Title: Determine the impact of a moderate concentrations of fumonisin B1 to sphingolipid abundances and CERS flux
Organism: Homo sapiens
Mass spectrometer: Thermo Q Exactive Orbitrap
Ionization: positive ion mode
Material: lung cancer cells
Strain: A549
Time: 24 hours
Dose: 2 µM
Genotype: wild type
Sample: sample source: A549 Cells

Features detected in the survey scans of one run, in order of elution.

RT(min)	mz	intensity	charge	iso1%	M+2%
15.55	684.614	5.0e5	1	50	-
15.55	584.561	3.7e5	1	34	-
15.55	876.733	3.1e5	1	36	-
15.58	888.802	6.4e5	-	-	-
15.58	955.773	5.1e5	1	82	-
15.58	858.695	3.8e5	1	73	108
15.58	699.607	1.8e5	-	-	-
15.59	825.695	4.8e5	-	-	-
15.59	896.710	2.9e5	1	59	-
15.59	880.255	1.8e5	2	71	-
15.60	1738.479	2.0e5	1	169	-
15.60	878.756	2.0e5	2	126	-
15.61	916.688	2.3e5	1	35	-
15.61	879.757	2.0e5	-	-	-
15.61	941.805	2.0e5	1	74	-
15.61	989.700	1.5e5	-	-	-
15.62	821.743	1.9e6	1	26	-
15.62	971.748	1.7e5	-	-	-
15.63	844.740	6.2e5	-	-	-
15.63	973.726	4.4e5	1	67	21
15.63	826.698	3.0e5	-	-	-
15.64	664.603	4.1e5	1	57	14
15.65	899.711	1.2e6	1	60	-
15.66	549.488	4.6e5	-	-	-
15.66	845.743	3.7e5	-	-	-
15.66	522.561	3.1e5	-	-	-
15.67	669.559	2.1e5	1	60	-
15.68	915.685	3.3e5	-	-	-
15.68	1723.468	2.4e5	1	94	-
15.68	623.504	1.6e5	-	-	-
15.68	550.492	1.8e5	-	-	-
15.68	523.565	1.5e5	-	-	-
15.70	1459.961	1.8e5	1	97	-
15.71	1417.001	2.6e5	-	-	-
15.72	1437.979	5.0e5	1	88	-
15.72	1721.469	2.0e5	-	-	-
15.73	1433.024	9.9e5	1	95	46
15.73	670.635	1.7e5	-	-	-
15.74	1415.997	2.5e5	-	-	-
15.74	994.331	2.4e5	1	73	83
15.74	1725.466	1.5e5	-	-	-
15.75	748.791	2.4e5	-	-	-
15.75	1439.986	2.4e5	1	30	-
15.75	731.764	2.2e5	1	50	-
15.75	749.795	1.9e5	-	-	-
15.75	1050.849	3.0e5	1	87	-
15.76	901.746	1.7e6	-	-	-
15.76	1722.468	2.4e5	-	-	-
15.78	967.821	3.0e5	-	-	-
15.79	902.749	5.3e5	1	25	-
15.79	922.724	4.8e5	1	60	-
15.80	1475.995	1.2e6	1	91	-
15.80	1455.016	5.6e5	1	45	-
15.80	1399.963	2.7e5	1	85	38
15.80	1650.448	2.0e5	-	-	-
15.80	1519.959	1.9e5	-	-	-
15.81	1395.008	5.3e5	1	90	32
15.81	1479.005	2.1e5	-	-	-
15.81	1498.980	4.0e5	1	54	-
15.81	968.824	1.7e5	1	49	-
15.82	1454.013	5.7e5	-	-	-
15.82	880.798	1.8e5	-	-	-
15.82	898.770	1.7e5	-	-	-
15.83	1646.450	1.5e5	-	-	-
15.85	662.617	1.7e5	-	-	-
15.86	856.745	1.7e6	1	31	12
15.86	696.650	4.5e5	1	45	12
15.86	1497.977	4.0e5	-	-	-
15.86	701.606	2.5e5	-	-	-
15.86	1647.450	2.0e5	1	124	-
15.86	1520.961	1.9e5	-	-	-
15.87	853.796	7.3e5	-	-	-
15.87	497.382	1.5e5	-	-	-
15.88	577.519	1.3e6	-	-	-
15.88	551.504	6.8e5	-	-	-
15.88	926.759	5.4e5	1	63	26
15.89	661.614	2.6e5	-	-	-
15.90	945.732	1.8e5	1	61	-
15.90	1684.544	1.6e5	-	-	-
15.91	578.523	5.6e5	1	19	-
15.91	929.758	5.6e5	1	71	-
15.91	782.724	4.3e5	1	62	15
15.91	1649.449	2.8e5	-	-	-
15.91	552.507	2.3e5	-	-	-
15.91	579.536	2.1e5	1	55	-
15.92	871.716	5.3e5	1	68	23
15.92	605.551	3.6e5	1	49	-
15.92	724.718	2.3e5	-	-	-
15.95	883.758	1.6e5	-	-	-
15.96	907.843	2.7e5	-	-	-
15.97	1064.304	1.6e5	2	87	-
15.98	1425.979	1.2e6	1	91	46
15.98	1447.962	4.3e5	1	89	52
15.98	1442.013	1.9e5	1	78	-
15.99	1459.040	6.5e5	1	95	56
15.99	1463.995	3.1e5	1	86	53
16.01	1403.997	6.6e5	1	87	46
16.01	1469.942	1.7e5	1	101	-
16.01	911.796	1.6e5	-	-	-
16.02	959.806	1.7e5	-	-	-
16.09	909.790	7.7e5	1	70	-
16.09	722.666	5.0e5	1	55	19
16.09	876.714	2.4e5	1	36	-
16.09	727.621	2.9e5	1	50	-
16.10	955.853	8.4e5	1	34	-
16.10	687.629	2.4e5	-	-	-
16.11	875.711	3.4e5	-	-	-
16.12	688.632	1.7e5	-	-	-
16.13	1020.802	2.1e5	1	90	-
16.13	1503.013	1.9e5	-	-	-
16.15	925.764	1.7e5	-	-	-
16.16	1497.055	4.1e5	1	101	48
16.16	999.742	4.0e5	1	85	31
16.16	619.543	6.8e5	1	46	-
16.17	938.818	5.0e5	1	56	-
16.17	615.591	2.2e5	-	-	-
16.18	944.771	1.6e6	1	60	-
16.18	954.849	1.2e6	-	-	-
16.18	925.726	6.8e5	1	69	-
16.18	575.504	4.6e5	1	44	-
16.18	979.853	4.0e5	-	-	-
16.18	923.780	3.6e5	-	-	-
16.18	941.700	2.4e5	-	-	-
16.19	1497.965	1.9e5	-	-	-
16.19	949.726	1.7e5	-	-	-
16.19	960.808	1.5e5	-	-	-
16.20	1502.010	2.3e5	-	-	-
16.21	922.778	1.3e6	-	-	-
16.21	978.844	6.0e5	-	-	-
16.21	614.587	4.7e5	-	-	-
16.22	1451.052	2.3e5	-	-	-
16.22	1311.173	1.8e5	1	129	-
16.22	927.733	1.7e5	-	-	-
16.22	1454.001	1.2e6	1	39	-
16.22	736.551	4.1e5	-	-	-
16.23	1430.013	1.5e6	1	84	42
16.23	1489.949	1.5e5	1	75	-
16.24	1473.977	8.7e5	1	100	53
16.24	942.704	1.7e5	-	-	-
16.25	735.548	8.2e5	-	-	-
16.25	908.865	4.9e5	1	63	-
16.25	1467.966	2.4e5	-	-	-
16.25	864.875	1.7e5	-	-	-
16.26	1411.205	6.6e5	1	112	70
16.26	698.595	2.2e5	-	-	-
16.26	1456.007	1.7e5	-	-	-
16.27	697.592	2.9e5	-	-	-
16.28	1495.958	4.3e5	1	98	-
16.28	1468.970	2.2e5	-	-	-
16.28	726.619	1.6e5	-	-	-
16.29	929.837	2.1e5	-	-	-
16.29	722.584	1.6e5	-	-	-
16.29	1510.357	4.1e5	1	118	-
16.31	1409.023	1.5e5	1	76	-
16.31	1485.055	1.5e5	1	87	-
16.33	1515.313	1.8e5	1	92	-
16.34	915.266	1.8e5	2	136	-
16.34	1812.497	1.6e5	-	-	-
16.36	729.677	1.6e5	1	73	-
16.36	557.539	5.4e5	1	24	-
16.36	838.786	4.0e5	1	58	-
16.36	1027.853	3.7e5	-	-	-
16.36	916.765	2.6e5	2	105	-
16.36	1813.498	2.2e5	1	148	-
16.36	817.720	1.9e5	-	-	-
16.37	1609.509	4.2e5	1	110	67
16.37	841.802	1.9e5	-	-	-
16.37	817.783	1.8e5	-	-	-
16.37	1614.464	1.6e5	-	-	-
16.39	847.759	1.4e6	-	-	-
16.39	556.535	1.3e6	-	-	-
16.39	748.697	1.9e5	1	52	-
16.40	812.765	1.4e6	-	-	-
16.40	834.700	1.1e6	1	54	15
16.40	816.780	1.1e6	-	-	-
16.40	981.789	2.5e5	1	87	-
16.40	843.782	2.5e5	-	-	-
16.40	854.798	1.9e5	-	-	-
16.41	1615.468	1.8e5	1	64	-
16.41	1028.856	1.5e5	-	-	-
16.42	1672.540	1.5e5	1	96	71
16.43	852.714	2.3e5	-	-	-
16.43	808.740	7.7e5	-	-	-
16.43	1026.850	4.8e5	-	-	-
16.46	563.540	1.6e5	-	-	-
16.48	851.711	4.2e5	-	-	-
16.48	809.743	4.1e5	-	-	-
16.48	608.567	1.5e5	-	-	-
16.49	1437.047	1.5e5	-	-	-
16.51	1457.032	6.2e5	1	59	23
16.51	776.640	2.5e5	1	32	-
16.52	1478.011	1.4e6	1	91	44
16.52	620.566	4.0e5	-	-	-
16.52	941.781	2.0e5	-	-	-
16.52	682.650	1.5e5	1	50	-
16.53	848.761	5.1e5	-	-	-
16.53	1435.040	3.8e5	1	96	-
16.53	836.807	3.6e5	-	-	-
16.53	1521.974	3.0e5	1	75	-
16.54	924.805	1.3e6	-	-	-
16.54	771.685	8.2e5	1	32	-
16.54	1456.028	7.4e5	-	-	-
16.54	1499.992	5.1e5	1	94	56
16.54	1439.996	1.8e5	1	100	42
16.55	918.844	3.2e5	-	-	-
16.55	621.570	1.9e5	-	-	-
16.55	601.519	1.7e5	1	49	-
16.57	940.778	2.8e5	-	-	-
16.59	770.682	1.4e6	-	-	-
16.59	837.811	2.6e5	1	24	-
16.59	991.716	1.5e5	-	-	-
16.62	901.726	5.4e5	-	-	-
16.62	975.742	5.2e5	1	70	28
16.63	1426.393	7.5e5	1	87	-
16.63	775.637	3.8e5	-	-	-
16.63	668.577	1.8e5	1	46	-
16.64	1424.393	5.0e5	1	137	-
16.64	867.821	1.9e5	-	-	-
16.64	1277.262	2.2e5	1	102	-
16.64	917.701	1.5e5	-	-	-
16.66	603.535	6.2e5	-	-	-
16.66	1428.391	4.8e5	1	60	33
16.67	902.730	3.6e5	1	32	-
16.70	1323.870	1.7e5	-	-	-
16.70	928.825	7.5e5	-	-	-
16.71	1068.350	1.6e5	1	107	82
16.73	1270.217	2.6e5	1	101	51
16.73	1275.173	1.5e5	1	90	-
16.74	932.776	3.5e5	1	35	-
16.75	1462.059	4.6e5	-	-	-
16.75	866.818	2.5e5	-	-	-
16.77	883.763	5.7e5	-	-	-
16.77	931.774	5.6e5	-	-	-
16.77	897.732	5.5e5	-	-	-
16.77	953.828	3.4e5	-	-	-
16.77	1466.010	2.5e5	1	94	-
16.77	1463.061	2.2e5	-	-	-
16.77	661.532	2.0e5	-	-	-
16.78	641.607	1.2e6	1	23	-
16.78	1461.055	5.1e5	-	-	-
16.78	971.749	2.3e5	-	-	-
16.78	892.834	2.2e5	-	-	-
16.79	955.773	6.8e5	1	81	-
16.79	970.839	2.4e5	-	-	-
16.79	357.147	1.8e5	-	-	-
16.80	882.761	1.5e6	-	-	-
16.80	492.427	1.7e5	-	-	-
16.81	952.825	1.3e6	-	-	-
16.81	604.538	3.0e5	-	-	-
16.81	1263.173	2.8e5	1	101	-
16.82	969.837	3.0e5	-	-	-
16.83	1800.486	2.5e5	-	-	-
16.84	898.735	3.5e5	-	-	-
16.84	577.519	1.1e6	1	41	-
16.84	972.752	1.5e5	-	-	-
16.85	1797.488	5.5e5	1	79	-
16.85	957.780	1.7e5	-	-	-
16.87	1406.013	7.3e5	1	81	38
16.87	902.758	2.8e5	1	59	20
16.87	1431.005	1.9e5	1	33	-
16.89	370.355	1.8e6	1	13	-
16.89	1427.995	1.3e6	1	88	40
16.89	1449.976	4.2e5	1	95	43
16.89	712.645	4.0e5	1	47	-
16.89	1471.958	2.3e5	1	89	40
16.89	965.837	1.9e5	-	-	-
16.90	1794.488	2.8e5	1	170	-
16.90	1099.617	2.2e5	1	49	-
16.90	1313.190	1.9e5	1	108	53
16.90	905.758	1.8e5	1	58	-
16.91	1499.071	2.8e5	-	-	-
16.92	696.578	1.0e6	-	-	-
16.92	900.803	9.8e5	1	70	-
16.92	1799.486	3.0e5	-	-	-
16.92	711.548	2.9e5	1	58	-
16.92	1005.869	1.9e5	-	-	-
16.92	612.593	1.5e5	-	-	-
16.93	964.834	2.5e5	-	-	-
16.95	720.666	3.4e5	-	-	-
16.97	695.574	1.9e6	-	-	-
16.98	697.581	2.4e5	-	-	-
16.99	1500.075	2.8e5	-	-	-
17.00	884.770	2.2e5	-	-	-
17.01	834.756	8.8e5	-	-	-
17.01	721.669	1.9e5	-	-	-
17.03	836.762	1.6e5	-	-	-
17.05	550.593	3.0e5	-	-	-
17.06	698.666	2.6e5	1	49	-
17.06	703.622	1.7e5	1	55	-
17.06	935.808	1.6e5	-	-	-
17.07	908.772	1.3e6	1	55	20
17.07	663.629	1.9e5	1	55	-
17.08	883.794	2.0e5	-	-	-
17.09	930.850	1.0e6	-	-	-
17.09	835.759	4.9e5	-	-	-
17.09	1004.866	2.7e5	-	-	-
17.09	839.711	1.5e5	-	-	-
17.11	1432.029	2.7e5	-	-	-
17.11	913.727	1.6e5	-	-	-
17.12	1454.011	5.5e5	1	92	-
17.12	948.793	4.5e5	-	-	-
17.13	882.735	1.8e6	1	62	21
17.13	1449.056	1.2e6	1	91	43
17.13	887.690	4.3e5	1	67	-
17.13	1475.993	2.4e5	1	101	43
17.14	1433.032	2.6e5	1	50	23
17.15	1456.018	2.6e5	-	-	-
17.16	928.774	2.7e5	1	56	22
17.18	882.792	3.0e5	-	-	-
17.18	808.776	1.7e5	-	-	-
17.18	946.787	1.9e6	1	64	-
17.18	507.514	1.5e5	1	41	-
17.19	931.853	7.0e5	-	-	-
17.19	1572.431	5.7e5	1	145	-
17.19	724.682	4.2e5	1	64	15
17.19	729.638	3.0e5	-	-	-
17.19	840.792	1.6e5	-	-	-
17.20	951.742	2.3e5	-	-	-
17.21	1002.762	2.6e5	-	-	-
17.22	1208.332	4.0e5	-	-	-
17.22	689.645	2.0e5	-	-	-
17.23	973.806	1.6e5	1	41	-
17.25	1207.334	8.1e5	-	-	-
17.25	1209.332	1.7e5	-	-	-
17.25	928.746	1.7e5	1	35	-
17.25	922.787	1.8e6	1	66	-
17.25	1001.758	3.4e5	-	-	-
17.25	371.163	2.3e5	-	-	-
17.25	952.776	2.0e5	2	148	-
17.25	952.746	1.6e5	-	-	-
17.26	838.787	5.0e5	1	82	-
17.27	932.856	2.5e5	-	-	-
17.27	942.850	1.6e5	1	71	-
17.28	924.794	4.2e5	-	-	-
17.28	927.743	2.7e5	-	-	-
17.30	981.869	3.3e5	1	39	-
17.31	864.803	4.9e5	-	-	-
17.31	790.838	1.6e5	-	-	-
17.34	865.806	3.0e5	-	-	-
17.39	872.772	1.2e6	1	57	-
17.39	1475.072	9.5e5	1	87	38
17.39	1480.027	4.2e5	1	96	49
17.39	1458.045	2.2e5	-	-	-
17.39	801.695	6.6e5	-	-	-
17.39	980.866	4.5e5	-	-	-
17.40	533.530	2.2e5	1	49	-
17.40	1052.866	1.9e5	-	-	-
17.40	1502.009	1.8e5	1	75	53
17.41	523.473	3.6e5	1	38	-
17.42	550.556	2.0e5	-	-	-
17.43	802.699	3.3e5	1	29	-
17.43	551.504	2.7e5	1	43	-
17.44	874.778	2.6e5	-	-	-
17.44	877.727	2.0e5	1	67	-
17.46	1459.048	2.1e5	1	58	-
17.48	970.787	5.8e5	1	69	-
17.49	914.818	2.6e5	1	64	-
17.50	822.756	2.1e5	1	58	-
17.52	952.834	7.4e5	1	68	-
17.52	750.698	2.9e5	-	-	-
17.52	1002.850	2.1e5	1	76	-
17.52	935.788	1.6e5	-	-	-
17.53	755.653	1.7e5	-	-	-
17.54	860.772	1.6e5	1	72	-
17.54	751.701	1.6e5	-	-	-
17.56	934.787	3.5e5	-	-	-
17.57	721.590	1.0e6	1	54	15
17.57	907.774	4.9e5	-	-	-
17.59	671.575	2.8e5	-	-	-
17.59	730.687	2.2e5	-	-	-
17.60	500.473	3.9e5	1	31	-
17.60	737.564	2.2e5	1	64	-
17.61	486.457	1.1e6	1	32	6
17.61	666.619	3.6e5	1	51	-
17.62	736.648	1.5e6	1	45	12
17.62	752.622	3.5e5	1	42	-
17.62	672.578	1.6e5	-	-	-
17.79	325.126	2.7e5	-	-	-
17.87	627.537	1.8e5	-	-	-
17.88	984.562	2.6e5	1	48	-
17.99	439.886	2.4e5	-	-	-
18.34	594.846	1.9e5	-	-	-
18.71	396.899	2.5e5	-	-	-
18.71	572.864	1.8e5	1	5	-
